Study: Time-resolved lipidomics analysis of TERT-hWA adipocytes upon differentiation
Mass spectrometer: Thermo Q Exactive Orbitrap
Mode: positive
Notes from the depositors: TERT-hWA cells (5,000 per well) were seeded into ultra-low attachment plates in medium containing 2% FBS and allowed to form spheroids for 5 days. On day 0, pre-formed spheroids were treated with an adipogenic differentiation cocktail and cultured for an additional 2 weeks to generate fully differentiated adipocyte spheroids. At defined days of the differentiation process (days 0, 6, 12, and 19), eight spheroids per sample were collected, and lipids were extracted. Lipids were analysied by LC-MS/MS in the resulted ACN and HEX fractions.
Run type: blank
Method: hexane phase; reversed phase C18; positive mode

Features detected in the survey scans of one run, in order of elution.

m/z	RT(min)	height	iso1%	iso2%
529.4622	11.47	5.4e4	-	-
567.4182	11.47	5.1e4	-	-
352.2481	11.47	3.4e4	-	-
322.2953	11.47	2.6e4	-	-
375.0668	11.47	2.6e4	-	-
389.3463	11.47	2.4e4	-	-
908.2391	11.52	1.1e5	84	-
334.3317	11.52	6.1e4	-	-
253.1421	11.52	2.6e4	-	-
266.1390	11.52	2.6e4	-	-
639.4966	11.56	1.5e5	46	-
662.5723	11.56	1.4e5	-	-
760.5306	11.56	1.2e5	62	-
655.4700	11.56	8.1e4	-	-
737.4546	11.56	6.5e4	-	-
271.1154	11.56	4.8e4	-	-
742.7619	11.56	3.2e4	-	-
422.2902	11.56	3.0e4	-	-
424.8976	11.56	2.8e4	-	-
799.5275	11.61	1.1e5	-	-
822.6034	11.61	7.8e4	-	-
417.3775	11.61	4.6e4	-	-
497.8312	11.61	3.5e4	-	-
366.2641	11.61	2.5e4	-	-
794.5723	11.65	9.2e4	-	-
546.4890	11.65	7.2e4	-	-
288.1807	11.65	4.0e4	-	-
319.2244	11.65	3.2e4	-	-
480.1584	11.65	2.8e4	-	-
671.4864	11.70	7.4e4	-	-
666.5306	11.70	5.6e4	-	-
280.0969	11.70	3.3e4	-	-
316.2121	11.70	3.1e4	-	-
283.1901	11.70	2.9e4	-	-
568.5782	11.74	1.9e5	34	-
610.6249	11.74	1.7e5	50	-
1096.0455	11.74	1.4e5	77	-
596.6095	11.74	9.8e4	-	-
949.7941	11.74	4.0e4	-	-
371.8849	11.74	3.7e4	-	-
274.2014	11.79	5.2e4	-	-
672.7777	11.79	4.3e4	-	-
421.8889	11.79	3.7e4	-	-
278.2692	11.79	3.3e4	-	-
712.2343	11.83	1.5e5	54	-
532.5305	11.83	8.0e4	-	-
291.8716	11.83	3.0e4	-	-
631.4695	11.88	6.1e4	-	-
560.4230	11.88	4.8e4	-	-
574.5196	11.88	3.8e4	-	-
326.2688	11.88	3.6e4	-	-
258.1702	11.88	3.6e4	-	-
302.2327	11.88	2.9e4	-	-
422.3846	11.88	2.8e4	-	-
1146.3274	11.92	1.0e5	103	94
340.9306	11.92	4.5e4	-	-
456.2303	11.92	4.3e4	-	-
271.2270	11.92	3.4e4	-	-
694.8325	11.97	5.5e4	-	-
702.5365	11.97	3.8e4	-	-
326.3419	11.97	2.9e4	-	-
474.4886	12.01	6.0e4	-	-
612.5569	12.01	5.6e4	-	-
373.1395	12.01	4.4e4	-	-
265.1802	12.01	3.2e4	-	-
715.4729	12.06	1.3e5	57	-
563.4655	12.06	1.0e5	-	-
434.7808	12.06	3.7e4	-	-
455.3137	12.10	3.8e4	-	-
478.1787	12.10	3.6e4	-	-
259.2055	12.10	3.6e4	-	-
553.1979	12.10	2.9e4	-	-
415.1863	12.10	2.9e4	-	-
534.4893	12.15	1.2e5	-	-
271.0329	12.15	7.6e4	-	-
641.5127	12.15	5.9e4	-	-
562.5205	12.15	5.7e4	-	-
636.5572	12.15	5.0e4	-	-
305.2524	12.15	3.8e4	-	-
497.2587	12.15	3.1e4	-	-
490.4022	12.19	7.3e4	-	-
489.3949	12.19	6.1e4	-	-
622.5414	12.19	5.7e4	-	-
253.1419	12.19	3.2e4	-	-
280.1756	12.19	3.1e4	-	-
574.5413	12.28	5.3e4	-	-
551.3893	12.28	5.1e4	-	-
545.4572	12.32	1.3e5	-	-
605.5142	12.32	5.8e4	-	-
820.7778	12.32	3.6e4	-	-
562.8189	12.32	3.3e4	-	-
444.2875	12.32	3.1e4	-	-
553.4600	12.37	1.5e5	40	-
550.5109	12.37	5.1e4	-	-
352.1030	12.37	4.0e4	-	-
792.5573	12.37	3.9e4	-	-
271.2270	12.37	3.2e4	-	-
699.7971	12.37	3.1e4	-	-
373.1397	12.37	3.1e4	-	-
384.2077	12.41	5.3e4	-	-
